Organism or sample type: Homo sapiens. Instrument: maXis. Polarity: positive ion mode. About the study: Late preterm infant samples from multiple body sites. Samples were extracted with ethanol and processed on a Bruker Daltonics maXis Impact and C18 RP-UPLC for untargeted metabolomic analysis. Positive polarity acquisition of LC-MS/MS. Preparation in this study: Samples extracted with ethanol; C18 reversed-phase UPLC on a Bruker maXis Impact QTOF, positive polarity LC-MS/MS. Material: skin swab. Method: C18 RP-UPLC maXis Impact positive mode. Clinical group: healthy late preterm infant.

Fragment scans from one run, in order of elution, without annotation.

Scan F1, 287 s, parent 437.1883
BEGIN PEAKS
175.116:134
235.138:186
317.144:80
377.167:176
378.172:43
435.173:999
435.247:63
435.280:55
437.185:112
END PEAKS

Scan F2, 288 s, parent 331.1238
BEGIN PEAKS
95.088:70
97.066:50
105.035:268
123.083:104
125.063:48
133.105:43
141.092:96
149.063:999
149.095:47
150.067:88
151.078:71
151.112:43
173.099:45
209.065:109
215.026:62
233.050:48
313.104:48
331.125:667
END PEAKS

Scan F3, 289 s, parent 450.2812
BEGIN PEAKS
97.105:104
105.036:41
111.084:40
125.098:390
139.054:46
143.111:66
153.095:63
163.082:40
171.106:177
189.117:379
197.018:64
227.134:687
228.142:58
235.140:46
245.146:999
246.149:113
247.095:41
261.117:40
267.128:69
333.173:71
397.233:153
415.240:150
433.253:40
447.249:81
448.252:49
END PEAKS

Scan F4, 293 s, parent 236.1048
BEGIN PEAKS
95.053:69
105.036:999
149.014:59
153.023:53
163.080:198
171.037:122
183.039:43
189.049:128
193.042:47
207.055:41
209.057:43
227.065:236
END PEAKS

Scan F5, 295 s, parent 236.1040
BEGIN PEAKS
105.036:999
149.017:65
153.023:71
163.080:311
165.025:40
171.037:49
189.048:107
209.055:86
217.089:49
227.061:115
END PEAKS

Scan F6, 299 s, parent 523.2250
BEGIN PEAKS
117.071:161
119.088:40
123.083:39
143.087:105
149.065:38
157.109:44
159.121:79
163.078:53
201.134:177
202.135:38
215.028:53
223.116:68
233.076:41
261.115:48
283.136:101
289.148:41
295.092:57
313.106:94
321.179:59
331.068:60
343.155:120
403.179:230
404.185:59
463.200:744
464.206:222
520.307:95
521.320:185
523.225:999
END PEAKS

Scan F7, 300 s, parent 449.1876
BEGIN PEAKS
121.104:22
125.099:35
149.064:22
149.098:30
197.015:25
215.027:27
227.130:51
233.076:20
245.140:26
261.105:27
307.152:21
333.097:35
446.260:20
447.244:84
449.186:999
END PEAKS

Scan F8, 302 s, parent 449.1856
BEGIN PEAKS
95.087:9
121.101:8
123.083:8
125.094:10
139.055:11
139.114:21
149.099:14
150.066:9
163.077:13
179.008:10
189.116:11
197.017:13
209.080:12
215.027:12
227.132:12
233.082:30
241.146:14
245.144:23
247.093:9
257.105:14
307.155:10
333.102:203
334.102:48
415.242:10
433.256:9
447.198:14
447.240:38
449.186:999
END PEAKS

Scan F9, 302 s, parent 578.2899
BEGIN PEAKS
95.051:109
117.071:89
131.086:88
143.089:451
144.093:70
147.084:86
155.088:72
157.102:125
159.121:129
183.120:115
201.130:777
202.133:93
247.091:54
261.114:538
261.153:187
262.116:103
321.174:71
337.110:999
338.113:375
339.124:69
343.160:76
365.142:129
366.145:67
387.212:123
403.180:137
463.196:168
523.220:347
575.323:101
END PEAKS

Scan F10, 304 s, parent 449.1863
BEGIN PEAKS
125.098:17
139.112:20
149.061:10
149.101:11
163.077:17
171.105:9
185.120:9
203.134:14
215.025:23
227.129:17
233.080:22
241.147:32
245.144:30
246.149:13
259.156:19
263.034:9
333.099:219
334.101:36
447.242:28
449.186:999
END PEAKS

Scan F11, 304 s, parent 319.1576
BEGIN PEAKS
105.035:65
135.120:54
197.016:47
197.118:281
215.027:51
319.159:999
END PEAKS

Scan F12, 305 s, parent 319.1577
BEGIN PEAKS
197.119:205
215.029:70
261.115:59
319.157:999
END PEAKS

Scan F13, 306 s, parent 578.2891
BEGIN PEAKS
95.049:69
121.067:69
131.087:76
143.087:325
144.090:76
147.085:78
157.104:102
159.120:213
183.120:150
201.131:571
202.136:109
219.141:65
261.114:524
261.154:185
262.119:104
299.126:56
337.110:999
338.116:256
343.158:81
365.143:169
369.200:63
385.200:55
387.212:60
403.186:87
463.199:215
523.222:269
575.327:159
576.331:54
END PEAKS

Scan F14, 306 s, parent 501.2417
BEGIN PEAKS
201.132:46
233.082:68
261.115:999
262.117:118
END PEAKS

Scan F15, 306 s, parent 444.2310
BEGIN PEAKS
105.035:192
125.100:59
149.027:185
149.062:999
150.064:81
155.087:41
163.078:161
193.091:45
227.132:127
233.083:280
239.137:46
241.147:56
END PEAKS

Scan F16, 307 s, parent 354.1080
BEGIN PEAKS
105.034:179
121.093:136
135.045:234
149.062:231
215.020:218
265.148:156
354.108:999
END PEAKS

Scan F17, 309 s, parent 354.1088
BEGIN PEAKS
123.081:326
125.097:284
135.047:378
149.062:539
197.015:352
215.026:921
319.197:311
354.110:999
END PEAKS

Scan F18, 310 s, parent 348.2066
BEGIN PEAKS
105.036:132
113.060:999
114.065:54
121.030:644
149.062:661
155.101:48
165.056:580
215.026:47
267.060:50
END PEAKS

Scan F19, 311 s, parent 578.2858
BEGIN PEAKS
95.051:143
131.088:81
135.083:80
143.089:180
147.083:79
155.089:88
157.103:99
159.120:213
183.120:216
201.130:821
202.135:158
219.141:111
233.081:125
261.114:727
261.152:333
262.114:134
321.175:280
337.110:999
337.197:98
338.116:273
343.155:99
365.142:307
381.198:137
403.178:127
463.202:305
521.318:88
523.222:306
575.324:128
END PEAKS

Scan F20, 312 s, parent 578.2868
BEGIN PEAKS
95.050:74
117.071:70
121.066:65
143.088:300
145.102:68
157.106:91
159.117:196
161.098:68
183.119:187
201.130:647
219.142:96
220.144:66
261.114:554
261.151:204
262.116:145
279.165:109
321.173:236
337.109:999
338.111:275
365.141:205
366.146:74
369.101:88
403.180:109
437.247:65
463.200:252
523.219:268
575.325:185
576.330:83
END PEAKS

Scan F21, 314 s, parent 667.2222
BEGIN PEAKS
143.073:58
169.105:136
185.137:59
223.137:60
227.147:229
228.149:51
245.153:52
287.169:130
305.186:42
309.147:46
335.188:385
335.222:168
336.191:52
337.108:772
337.204:79
337.238:43
338.112:182
347.200:43
353.105:999
354.108:173
429.193:101
489.212:111
549.236:311
550.244:88
609.256:780
610.261:152
665.316:46
665.360:48
END PEAKS

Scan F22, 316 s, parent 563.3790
BEGIN PEAKS
117.072:8
155.110:12
157.091:12
175.099:9
183.118:8
189.115:15
201.130:19
213.120:14
227.132:23
233.084:18
261.111:22
321.173:16
323.187:8
337.103:8
341.094:7
351.183:12
353.105:147
353.194:9
354.107:33
363.220:7
371.182:7
373.178:7
373.201:10
387.205:11
507.234:8
560.337:11
561.348:73
563.381:999
END PEAKS

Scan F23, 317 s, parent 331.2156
BEGIN PEAKS
97.101:67
105.034:280
105.071:61
121.029:256
121.101:60
125.097:109
149.061:999
150.064:107
157.106:44
165.055:466
171.102:49
215.029:60
END PEAKS

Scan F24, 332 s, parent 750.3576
BEGIN PEAKS
131.083:77
167.088:77
169.101:149
173.099:84
183.120:73
195.119:366
196.121:64
211.150:99
235.150:115
253.161:926
254.163:164
271.171:134
313.182:888
314.182:145
373.202:219
374.206:79
409.165:220
410.169:77
433.226:118
455.208:105
493.246:63
515.229:115
553.264:86
575.248:351
635.271:522
636.276:73
695.289:999
696.298:126
END PEAKS

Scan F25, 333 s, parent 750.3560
BEGIN PEAKS
95.049:106
143.083:93
167.085:60
169.102:83
183.119:65
195.119:241
211.149:92
235.151:54
253.159:749
254.164:161
271.168:57
313.183:640
314.184:119
331.193:68
373.204:202
395.185:60
409.161:158
433.223:97
455.209:110
493.247:137
494.248:50
515.228:133
553.259:65
575.253:176
613.291:63
635.270:370
695.290:999
696.285:60
END PEAKS

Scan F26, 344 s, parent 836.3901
BEGIN PEAKS
95.049:73
143.084:65
195.114:67
199.110:54
221.133:177
237.163:63
261.165:81
279.176:453
280.177:125
339.197:606
340.201:153
399.216:385
400.217:72
417.222:53
459.235:115
481.215:51
519.255:54
541.241:67
579.283:77
601.267:120
639.304:101
661.285:199
662.288:67
699.316:50
721.302:432
722.296:72
781.324:999
782.329:153
END PEAKS

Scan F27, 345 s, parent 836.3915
BEGIN PEAKS
95.049:47
143.083:45
169.101:61
195.119:57
221.133:126
261.159:80
279.175:492
280.179:91
297.182:63
339.196:545
340.198:134
357.204:69
399.216:343
400.223:77
459.239:162
460.241:46
519.263:75
541.244:67
579.283:72
601.263:101
639.299:102
640.309:68
661.288:106
699.326:63
721.302:390
722.306:81
781.322:999
782.323:163
END PEAKS

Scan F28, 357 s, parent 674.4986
BEGIN PEAKS
111.113:164
117.090:958
153.089:170
175.133:727
213.112:261
227.127:311
233.173:298
321.197:164
333.204:207
335.218:777
336.219:170
337.102:699
337.240:190
359.196:181
359.217:255
361.190:196
363.121:654
363.213:188
365.133:999
365.191:354
365.224:526
367.201:442
379.110:242
381.129:207
415.228:218
451.085:205
657.480:220
671.375:207
END PEAKS

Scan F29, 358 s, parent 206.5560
BEGIN PEAKS
77.038:117
95.047:149
105.033:999
106.036:83
150.982:124
160.989:129
168.997:63
179.002:465
184.005:102
197.010:570
END PEAKS

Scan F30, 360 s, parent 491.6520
BEGIN PEAKS
105.032:291
149.059:529
150.062:54
197.011:61
215.022:88
267.053:60
285.063:75
334.094:999
335.097:126
371.078:122
389.089:88
475.103:300
476.107:80
END PEAKS

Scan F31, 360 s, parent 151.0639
BEGIN PEAKS
77.037:212
95.048:281
105.034:999
106.037:163
149.058:194
END PEAKS

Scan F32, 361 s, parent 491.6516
BEGIN PEAKS
105.032:289
149.059:525
150.062:52
197.011:56
215.022:90
267.052:57
285.063:78
334.094:999
335.097:122
371.078:121
389.088:89
475.103:281
476.107:79
END PEAKS

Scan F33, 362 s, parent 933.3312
BEGIN PEAKS
469.044:82
619.220:999
620.223:360
621.222:110
637.229:102
END PEAKS

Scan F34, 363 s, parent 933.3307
BEGIN PEAKS
469.044:77
619.219:999
620.222:342
621.221:117
637.228:99
END PEAKS

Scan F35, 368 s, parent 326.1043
BEGIN PEAKS
105.032:694
106.035:68
149.058:999
150.062:75
199.044:210
215.023:49
225.059:103
271.089:48
END PEAKS

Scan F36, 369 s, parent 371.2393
BEGIN PEAKS
97.099:65
105.032:226
107.084:45
125.094:105
149.058:999
189.110:71
245.069:46
263.077:41
END PEAKS

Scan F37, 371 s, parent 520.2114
BEGIN PEAKS
105.032:133
149.058:999
150.061:102
184.071:57
193.084:84
334.092:117
337.124:47
END PEAKS

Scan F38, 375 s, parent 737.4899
BEGIN PEAKS
227.125:7
239.080:6
337.099:11
365.139:7
421.175:14
421.216:12
422.209:7
423.199:8
423.231:11
427.197:11
674.294:21
675.309:8
734.309:52
734.448:9
735.313:18
735.404:18
735.470:11
737.490:999
END PEAKS

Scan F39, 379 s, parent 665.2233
BEGIN PEAKS
337.099:617
338.104:131
351.115:999
352.118:198
END PEAKS

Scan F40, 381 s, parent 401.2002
BEGIN PEAKS
105.031:181
147.041:39
149.059:123
155.072:52
178.998:38
204.037:36
215.016:109
271.063:96
289.077:132
311.189:85
345.140:416
346.146:72
373.220:40
399.179:157
401.199:999
END PEAKS

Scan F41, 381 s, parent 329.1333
BEGIN PEAKS
105.032:270
119.046:395
149.057:999
150.060:55
163.073:611
164.078:45
END PEAKS

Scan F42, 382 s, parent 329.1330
BEGIN PEAKS
105.030:224
119.046:295
149.057:999
150.060:42
163.072:338
END PEAKS

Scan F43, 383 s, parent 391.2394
BEGIN PEAKS
105.032:120
149.059:60
163.074:46
391.241:999
END PEAKS

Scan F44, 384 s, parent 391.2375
BEGIN PEAKS
149.057:139
163.073:49
215.018:59
311.182:62
329.194:72
371.199:44
391.238:999
END PEAKS

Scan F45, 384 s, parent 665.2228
BEGIN PEAKS
337.099:788
338.101:155
351.115:999
352.118:213
663.416:386
END PEAKS

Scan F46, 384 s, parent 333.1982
BEGIN PEAKS
105.031:321
149.057:999
150.061:112
333.197:54
END PEAKS

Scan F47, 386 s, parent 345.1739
BEGIN PEAKS
95.082:33
105.032:138
119.047:54
149.033:22
149.058:108
163.071:141
215.044:39
233.053:118
289.113:502
290.116:63
345.175:999
END PEAKS

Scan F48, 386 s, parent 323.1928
BEGIN PEAKS
109.002:107
136.997:999
155.008:107
END PEAKS

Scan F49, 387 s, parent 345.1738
BEGIN PEAKS
95.083:47
105.032:336
119.048:67
149.054:151
163.073:390
215.042:111
233.052:104
289.111:549
290.115:52
345.173:999
END PEAKS

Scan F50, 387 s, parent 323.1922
BEGIN PEAKS
109.002:113
136.997:999
155.007:125
211.068:47
END PEAKS

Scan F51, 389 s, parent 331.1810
BEGIN PEAKS
105.031:189
119.047:155
149.057:999
150.059:60
163.072:164
END PEAKS
